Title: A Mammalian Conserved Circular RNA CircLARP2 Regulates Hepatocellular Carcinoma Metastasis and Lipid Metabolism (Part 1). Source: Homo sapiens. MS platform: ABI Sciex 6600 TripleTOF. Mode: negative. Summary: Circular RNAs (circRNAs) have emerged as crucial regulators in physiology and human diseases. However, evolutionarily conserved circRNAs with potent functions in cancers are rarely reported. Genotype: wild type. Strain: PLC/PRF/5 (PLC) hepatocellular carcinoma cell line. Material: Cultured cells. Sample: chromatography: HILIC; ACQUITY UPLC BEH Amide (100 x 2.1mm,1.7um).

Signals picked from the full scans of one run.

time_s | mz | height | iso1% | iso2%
271 | 428.2540 | 1.4e3 | 29 | -
272 | 343.1121 | 6.0e3 | 30 | -
272 | 157.1231 | 3.2e3 | - | -
272 | 259.0585 | 3.2e3 | - | -
272 | 301.1238 | 2.8e3 | - | -
272 | 379.1730 | 1.8e3 | - | -
272 | 416.1503 | 1.3e3 | - | -
273 | 257.0637 | 9.6e3 | - | -
273 | 74.0245 | 8.6e3 | - | -
273 | 566.2797 | 4.6e3 | - | -
273 | 98.0251 | 3.8e3 | - | -
273 | 246.0234 | 2.7e3 | - | -
273 | 374.0836 | 2.0e3 | - | -
273 | 72.0450 | 1.8e3 | - | -
273 | 304.0977 | 8.7e3 | 15 | -
273 | 567.2731 | 1.4e3 | 37 | -
273 | 377.1090 | 1.2e3 | - | -
273 | 340.0017 | 1.2e3 | - | -
274 | 171.1381 | 1.7e3 | - | -
275 | 173.0937 | 2.9e3 | - | -
275 | 328.1059 | 2.8e3 | - | -
275 | 204.0106 | 1.2e3 | - | -
275 | 283.0784 | 5.3e3 | 12 | -
275 | 100.0403 | 3.5e3 | - | -
275 | 306.0342 | 2.5e3 | - | -
275 | 451.2164 | 1.9e3 | - | -
275 | 321.0721 | 1.6e3 | - | -
275 | 227.1421 | 1.5e3 | - | -
275 | 795.4079 | 1.4e3 | 40 | -
276 | 230.0481 | 4.2e3 | - | -
276 | 206.0033 | 2.7e3 | - | -
276 | 233.0196 | 1.8e3 | - | -
276 | 387.2244 | 1.7e3 | - | -
276 | 375.0460 | 1.3e3 | - | -
277 | 306.0305 | 2.0e3 | - | -
277 | 221.9750 | 1.6e3 | - | -
277 | 444.2446 | 1.2e3 | - | -
277 | 946.3697 | 1.1e3 | 37 | 37
278 | 215.0348 | 2.8e3 | - | -
278 | 181.0494 | 2.0e3 | - | -
278 | 250.0760 | 1.6e3 | - | -
278 | 190.0682 | 1.6e3 | - | -
278 | 207.9980 | 1.1e3 | - | -
278 | 357.2142 | 7.8e3 | - | -
278 | 337.0449 | 7.2e3 | 17 | -
278 | 219.0787 | 4.9e3 | - | -
278 | 144.0656 | 3.6e3 | 8 | -
278 | 437.1578 | 1.8e3 | - | -
278 | 401.1767 | 1.8e3 | - | -
278 | 152.0361 | 1.1e3 | - | -
279 | 272.1248 | 7.9e3 | 15 | -
279 | 305.0188 | 2.4e3 | - | -
279 | 231.0975 | 2.0e3 | - | -
280 | 533.2369 | 2.1e3 | 34 | -
280 | 413.2404 | 1.2e3 | - | -
280 | 343.1988 | 2.2e3 | 25 | -
280 | 248.9709 | 1.5e3 | - | -
280 | 760.3416 | 1.5e3 | - | -
281 | 171.1404 | 1.8e3 | - | -
281 | 449.1657 | 1.8e3 | - | -
281 | 158.0446 | 1.5e3 | - | -
281 | 121.0296 | 1.5e3 | - | -
281 | 187.0721 | 1.3e3 | - | -
281 | 337.1243 | 1.1e3 | - | -
281 | 306.0347 | 1.1e3 | - | -
282 | 201.0250 | 4.6e3 | 18 | 17
282 | 142.0494 | 2.5e3 | - | -
282 | 245.0391 | 2.4e3 | - | -
282 | 237.0900 | 1.8e3 | - | -
282 | 235.0787 | 1.8e3 | - | -
282 | 76.9701 | 1.5e3 | - | -
282 | 329.1829 | 1.3e3 | - | -
282 | 143.1062 | 1.1e3 | - | -
283 | 235.0745 | 3.1e3 | - | -
283 | 361.1534 | 2.1e3 | - | -
283 | 176.0555 | 1.9e3 | - | -
283 | 218.0190 | 1.8e3 | - | -
283 | 154.0626 | 1.6e3 | - | -
283 | 484.2771 | 1.3e3 | - | -
283 | 318.0536 | 1.1e3 | - | -
283 | 217.0031 | 1.0e4 | - | -
283 | 340.1238 | 4.9e3 | - | -
283 | 724.3662 | 3.4e3 | 32 | -
283 | 882.4978 | 3.3e3 | 55 | 21
283 | 311.0875 | 2.4e3 | - | -
283 | 351.1763 | 2.1e3 | - | -
283 | 313.1351 | 1.5e3 | - | -
283 | 138.0197 | 1.2e3 | - | -
283 | 233.9947 | 1.1e3 | - | -
284 | 317.0959 | 8.4e3 | - | -
284 | 342.1390 | 7.3e3 | - | -
284 | 330.1202 | 6.7e3 | - | -
284 | 288.0479 | 5.9e3 | - | -
284 | 327.0595 | 2.8e3 | - | -
284 | 301.1200 | 2.6e3 | - | -
284 | 363.0938 | 2.4e3 | - | -
284 | 131.0891 | 1.8e3 | - | -
284 | 165.9894 | 1.3e3 | - | -
284 | 210.0422 | 1.3e3 | - | -
285 | 230.0451 | 4.9e3 | 19 | -
285 | 438.0187 | 1.2e3 | - | -
285 | 453.9899 | 7.0e3 | - | -
285 | 551.9706 | 4.6e3 | - | -
285 | 356.0135 | 3.3e3 | - | -
285 | 343.9970 | 2.2e3 | - | -
285 | 455.9923 | 1.9e3 | - | -
286 | 238.9923 | 5.8e3 | - | -
286 | 441.9706 | 4.1e3 | - | -
286 | 539.9515 | 3.2e3 | 23 | -
286 | 649.9493 | 3.0e3 | - | -
286 | 747.9214 | 2.2e3 | - | -
286 | 443.9730 | 1.4e3 | - | -
286 | 142.9739 | 1.4e3 | - | -
286 | 521.9952 | 1.3e3 | - | -
286 | 454.9995 | 1.2e3 | - | -
286 | 312.9365 | 1.2e3 | - | -
286 | 114.9790 | 1.2e3 | - | -
286 | 749.9324 | 1.1e3 | - | -
286 | 244.0227 | 1.1e3 | - | -
287 | 882.7705 | 6.7e3 | 34 | 86
287 | 228.0663 | 5.3e3 | 13 | -
287 | 490.8532 | 2.3e3 | - | -
287 | 392.8817 | 2.2e3 | - | -
287 | 1178.7035 | 1.6e3 | - | -
287 | 510.9349 | 1.5e3 | - | -
287 | 187.0013 | 1.3e3 | - | -
287 | 606.8651 | 1.2e3 | - | -
287 | 826.8618 | 1.2e3 | - | -
287 | 330.8951 | 1.1e3 | - | -
287 | 686.8157 | 9.9e3 | 18 | -
287 | 408.9106 | 7.4e3 | 11 | 29
287 | 980.7475 | 4.5e3 | - | -
287 | 590.8354 | 4.2e3 | - | -
287 | 982.7486 | 3.1e3 | - | -
287 | 532.9200 | 2.8e3 | 19 | -
287 | 984.7406 | 1.7e3 | - | -
287 | 492.8606 | 1.6e3 | - | -
287 | 1176.7110 | 1.4e3 | - | -
287 | 632.8948 | 1.3e3 | - | -
287 | 592.8275 | 1.2e3 | - | -
288 | 588.8352 | 7.3e3 | - | -
288 | 784.7937 | 5.9e3 | 24 | 68
288 | 630.9061 | 2.5e3 | - | -
288 | 1078.7188 | 2.5e3 | 54 | 89
288 | 604.8671 | 2.3e3 | - | -
288 | 338.9285 | 1.8e3 | - | -
288 | 690.8183 | 1.5e3 | - | -
288 | 645.8839 | 1.1e3 | - | -
288 | 589.8314 | 1.1e3 | - | -
289 | 1078.7354 | 2.6e3 | - | -
289 | 328.8994 | 2.6e3 | - | -
289 | 303.0780 | 2.6e3 | - | -
289 | 939.8195 | 2.1e3 | - | -
289 | 841.8527 | 1.8e3 | - | -
289 | 1037.8056 | 1.4e3 | - | -
289 | 1135.7752 | 1.2e3 | - | -
289 | 254.1779 | 1.2e3 | - | -
289 | 454.9212 | 6.3e3 | - | -
289 | 1040.7804 | 5.2e3 | - | -
289 | 1136.7651 | 4.3e3 | 66 | -
289 | 506.8861 | 4.0e3 | - | -
289 | 1195.8226 | 2.0e3 | 73 | 105
289 | 351.8374 | 2.0e3 | - | -
289 | 750.8628 | 1.4e3 | - | -
289 | 848.8347 | 1.3e3 | - | -
289 | 298.1533 | 1.2e3 | - | -
290 | 899.8930 | 9.9e3 | 37 | -
290 | 942.8111 | 9.9e3 | 23 | 34
290 | 650.8772 | 8.8e3 | - | -
290 | 473.9967 | 8.4e3 | - | -
290 | 454.9150 | 7.6e3 | 11 | -
290 | 1038.7853 | 7.5e3 | - | -
290 | 760.9957 | 6.8e3 | 34 | 62
290 | 669.9596 | 6.3e3 | - | -
290 | 997.8634 | 6.3e3 | 27 | -
290 | 552.8994 | 6.1e3 | - | -
290 | 1138.7619 | 5.6e3 | 38 | 38
290 | 905.8706 | 5.3e3 | - | -
290 | 858.9773 | 4.7e3 | - | -
290 | 469.0604 | 4.7e3 | - | -
290 | 767.9358 | 4.7e3 | - | -
290 | 1095.8499 | 4.3e3 | 40 | 74
290 | 1042.7826 | 3.4e3 | - | -
290 | 769.9328 | 3.0e3 | - | -
290 | 1099.8221 | 2.8e3 | - | -
290 | 315.0945 | 2.6e3 | - | -
290 | 965.8812 | 2.4e3 | - | -
290 | 958.9453 | 2.2e3 | - | -
290 | 146.0831 | 2.1e3 | - | -
290 | 1054.9356 | 2.0e3 | - | -
290 | 922.9659 | 1.8e3 | - | -
290 | 743.8727 | 1.8e3 | - | -
290 | 1024.9332 | 1.1e3 | - | -
290 | 750.8477 | 1.1e3 | - | -
291 | 663.0162 | 7.7e3 | 22 | 40
291 | 438.0556 | 5.6e3 | - | -
291 | 629.0336 | 5.0e3 | - | -
291 | 535.0257 | 4.8e3 | - | -
291 | 730.9787 | 3.4e3 | - | -
291 | 727.0137 | 2.6e3 | - | -
291 | 770.9380 | 2.5e3 | 54 | -
291 | 1005.8320 | 2.1e3 | - | -
291 | 1000.8675 | 2.0e3 | - | -
291 | 1101.8186 | 1.8e3 | - | -
291 | 870.8929 | 1.7e3 | - | -
291 | 217.3465 | 1.5e3 | - | -
291 | 244.0594 | 1.4e3 | - | -
291 | 183.0792 | 1.3e3 | - | -
291 | 517.9208 | 1.2e3 | - | -
291 | 652.8743 | 1.1e3 | - | -
291 | 848.8183 | 1.1e3 | - | -
291 | 666.9851 | 9.5e3 | - | -
291 | 764.9727 | 6.2e3 | 32 | -
291 | 633.0032 | 5.3e3 | 31 | 39
291 | 433.0766 | 5.2e3 | - | -
291 | 531.0534 | 5.1e3 | - | -
291 | 670.9552 | 4.7e3 | - | -
291 | 862.9434 | 3.9e3 | - | -
291 | 477.0048 | 3.6e3 | - | -
291 | 671.9569 | 3.3e3 | - | -
291 | 866.9174 | 2.8e3 | - | -
291 | 824.9923 | 2.2e3 | 57 | 91
291 | 860.9620 | 2.1e3 | - | -
291 | 1061.8747 | 2.0e3 | 81 | 84
291 | 960.9145 | 1.9e3 | - | -
291 | 164.0456 | 1.8e3 | - | -
291 | 115.7144 | 1.8e3 | - | -
291 | 1197.7954 | 1.6e3 | - | -
291 | 528.0953 | 1.2e3 | - | -
291 | 262.0700 | 1.1e3 | - | -
292 | 508.9813 | 9.5e3 | - | -
292 | 903.8700 | 8.9e3 | 24 | -
292 | 399.0974 | 8.7e3 | 29 | -
292 | 355.9431 | 8.4e3 | - | -
292 | 280.0442 | 8.3e3 | 25 | -
292 | 748.8476 | 6.3e3 | 30 | -
292 | 901.8979 | 6.0e3 | - | -
292 | 571.9703 | 5.6e3 | - | -
292 | 156.5058 | 5.6e3 | - | -
292 | 417.9406 | 5.1e3 | 15 | 32
292 | 846.8329 | 5.1e3 | 35 | -
292 | 572.9871 | 4.8e3 | - | -
292 | 1001.8532 | 4.4e3 | 42 | -
292 | 535.0342 | 4.2e3 | - | -
292 | 768.9404 | 4.0e3 | - | -
292 | 943.8095 | 3.4e3 | - | -
292 | 867.9127 | 3.0e3 | 49 | 32
292 | 809.8728 | 2.8e3 | 24 | -
292 | 351.8457 | 2.5e3 | - | -
292 | 731.9945 | 2.5e3 | - | -
292 | 960.9286 | 2.2e3 | 52 | 64
292 | 907.8452 | 2.1e3 | - | -
292 | 864.9419 | 2.0e3 | - | -
292 | 732.9821 | 1.9e3 | - | -
292 | 690.0617 | 1.6e3 | - | -
292 | 945.8032 | 1.6e3 | 63 | -
292 | 630.0450 | 1.4e3 | - | -
292 | 1159.8512 | 1.4e3 | 73 | 95
292 | 713.8705 | 1.3e3 | - | -
292 | 453.9970 | 1.3e3 | - | -
292 | 924.9763 | 1.2e3 | - | -
292 | 830.9591 | 1.1e3 | 70 | -
292 | 1118.9182 | 1.1e3 | - | -
293 | 708.9135 | 6.5e3 | - | -
293 | 336.1080 | 6.5e3 | - | -
293 | 439.0519 | 5.1e3 | - | -
293 | 413.0025 | 3.8e3 | - | -
293 | 257.9706 | 2.8e3 | - | -
293 | 956.9497 | 2.5e3 | - | -
293 | 215.1022 | 2.4e3 | - | -
293 | 651.8817 | 2.3e3 | - | -
293 | 829.9697 | 2.0e3 | - | -
293 | 902.8868 | 2.0e3 | - | -
293 | 906.8677 | 1.7e3 | - | -
293 | 1100.8207 | 1.6e3 | - | -
293 | 634.0020 | 1.6e3 | - | -
293 | 966.8857 | 1.5e3 | - | -
293 | 729.0136 | 1.5e3 | - | -
293 | 563.9453 | 1.5e3 | - | -
293 | 1058.9004 | 1.5e3 | - | -
293 | 1193.8240 | 1.5e3 | 83 | -
293 | 449.5081 | 1.5e3 | - | -
293 | 254.1717 | 1.4e3 | - | -
293 | 179.5079 | 1.4e3 | - | -
293 | 93.0334 | 1.4e3 | - | -
293 | 886.7711 | 1.3e3 | - | -
293 | 1043.7795 | 1.2e3 | - | -
293 | 367.9982 | 1.2e3 | - | -
293 | 119.0494 | 2.4e3 | - | -
293 | 377.0233 | 2.4e3 | - | -
293 | 478.9675 | 1.6e3 | - | -
293 | 645.8916 | 1.6e3 | - | -
293 | 829.9505 | 1.3e3 | - | -
293 | 792.0184 | 1.2e3 | - | -
293 | 223.9803 | 1.2e3 | - | -
293 | 536.0310 | 1.2e3 | - | -
294 | 310.9313 | 4.4e3 | - | -
294 | 784.7889 | 4.3e3 | - | -
294 | 515.9163 | 4.2e3 | - | -
294 | 811.8464 | 1.4e3 | - | -
294 | 419.9325 | 1.4e3 | - | -
294 | 788.7867 | 1.2e3 | - | -
294 | 465.9678 | 1.2e3 | - | -
294 | 576.9461 | 1.2e3 | - | -
294 | 632.9073 | 1.1e3 | - | -
294 | 533.0559 | 1.1e3 | - | -
295 | 417.9359 | 5.0e3 | - | -
295 | 118.0739 | 3.1e3 | - | -
295 | 786.7820 | 2.7e3 | - | -
295 | 809.8557 | 2.6e3 | - | -
295 | 508.8902 | 1.6e3 | - | -
295 | 674.9345 | 1.5e3 | - | -
295 | 687.9644 | 1.5e3 | - | -
295 | 114.9798 | 1.1e3 | - | -
295 | 221.9858 | 8.8e3 | - | -
295 | 79.9571 | 3.1e3 | - | -
295 | 630.9139 | 2.2e3 | - | -
295 | 343.0399 | 2.1e3 | - | -
295 | 1080.7236 | 1.9e3 | - | -
295 | 171.1420 | 1.7e3 | - | -
295 | 312.9338 | 1.2e3 | - | -
295 | 160.9924 | 1.1e3 | - | -
296 | 630.9010 | 2.5e3 | - | -
296 | 1178.7085 | 1.2e3 | - | -
297 | 308.9789 | 2.1e3 | - | -
297 | 728.8882 | 2.0e3 | - | -
297 | 412.9559 | 1.7e3 | - | -
297 | 367.9910 | 1.2e3 | - | -
297 | 799.8988 | 1.3e3 | - | -
298 | 505.9649 | 4.9e3 | - | -
298 | 532.9226 | 3.0e3 | - | -
298 | 201.0258 | 2.0e3 | - | -
299 | 434.9484 | 8.0e3 | - | -
299 | 310.0109 | 5.4e3 | - | -
299 | 398.0020 | 3.8e3 | - | -
299 | 492.0017 | 2.8e3 | - | -
299 | 587.9677 | 2.0e3 | - | -
299 | 392.0121 | 1.0e4 | - | -
299 | 300.0251 | 8.1e3 | - | -
299 | 418.9732 | 7.0e3 | - | -
299 | 489.9907 | 6.0e3 | - | -
299 | 781.3879 | 4.4e3 | 41 | -
299 | 378.1602 | 3.6e3 | - | -
299 | 179.0547 | 3.1e3 | - | -
299 | 296.0496 | 2.7e3 | - | -
299 | 516.9532 | 2.3e3 | - | -
299 | 614.9300 | 1.2e3 | - | -
300 | 255.1321 | 6.1e3 | - | -
300 | 317.1125 | 6.0e3 | - | -
300 | 433.0923 | 4.2e3 | - | -
300 | 382.0263 | 4.0e3 | - | -
300 | 437.0660 | 3.8e3 | - | -
300 | 500.9782 | 3.0e3 | - | -
300 | 627.0352 | 2.8e3 | - | -
300 | 230.0466 | 1.6e3 | - | -
300 | 183.0757 | 1.2e3 | - | -
301 | 554.1670 | 7.5e3 | - | -
301 | 638.0229 | 7.0e3 | - | -
301 | 568.1296 | 6.2e3 | - | -
301 | 720.0256 | 5.4e3 | - | -
301 | 388.1477 | 4.9e3 | - | -
301 | 464.0354 | 3.0e3 | - | -
301 | 399.1166 | 2.2e3 | - | -
301 | 777.0874 | 2.0e3 | - | -
301 | 113.7072 | 1.8e3 | - | -
301 | 601.0796 | 1.7e3 | - | -
301 | 791.0375 | 1.6e3 | 42 | -
301 | 683.0898 | 1.4e3 | - | -
301 | 242.0631 | 1.3e3 | - | -
301 | 798.1635 | 9.5e3 | - | -
301 | 716.1654 | 9.2e3 | - | -
301 | 841.0962 | 8.3e3 | - | -
301 | 581.1322 | 7.3e3 | - | -
301 | 280.0777 | 6.9e3 | - | -
301 | 663.1285 | 5.3e3 | - | -
301 | 503.1010 | 4.9e3 | - | -
301 | 664.9840 | 4.2e3 | - | -
301 | 775.0674 | 4.0e3 | - | -
301 | 556.0145 | 3.6e3 | - | -
301 | 428.2858 | 2.9e3 | - | -
301 | 482.0574 | 1.9e3 | - | -
301 | 318.0554 | 1.6e3 | - | -
301 | 831.1182 | 1.3e3 | - | -
302 | 448.0572 | 1.0e4 | - | -
302 | 580.1187 | 8.9e3 | - | -
302 | 826.1230 | 6.6e3 | 49 | -
302 | 880.1661 | 6.2e3 | - | -
302 | 923.1071 | 5.3e3 | 32 | -
302 | 582.9846 | 4.2e3 | - | -
302 | 706.0637 | 4.1e3 | - | -
302 | 664.9958 | 3.5e3 | - | -
302 | 746.9862 | 2.9e3 | - | -
302 | 532.2752 | 2.8e3 | - | -
302 | 884.0321 | 2.7e3 | - | -
302 | 849.0833 | 2.5e3 | - | -
302 | 767.0942 | 2.4e3 | - | -
302 | 974.0287 | 2.3e3 | - | -
302 | 754.9767 | 2.2e3 | - | -
302 | 590.9723 | 2.2e3 | - | -
302 | 910.9962 | 2.1e3 | - | -
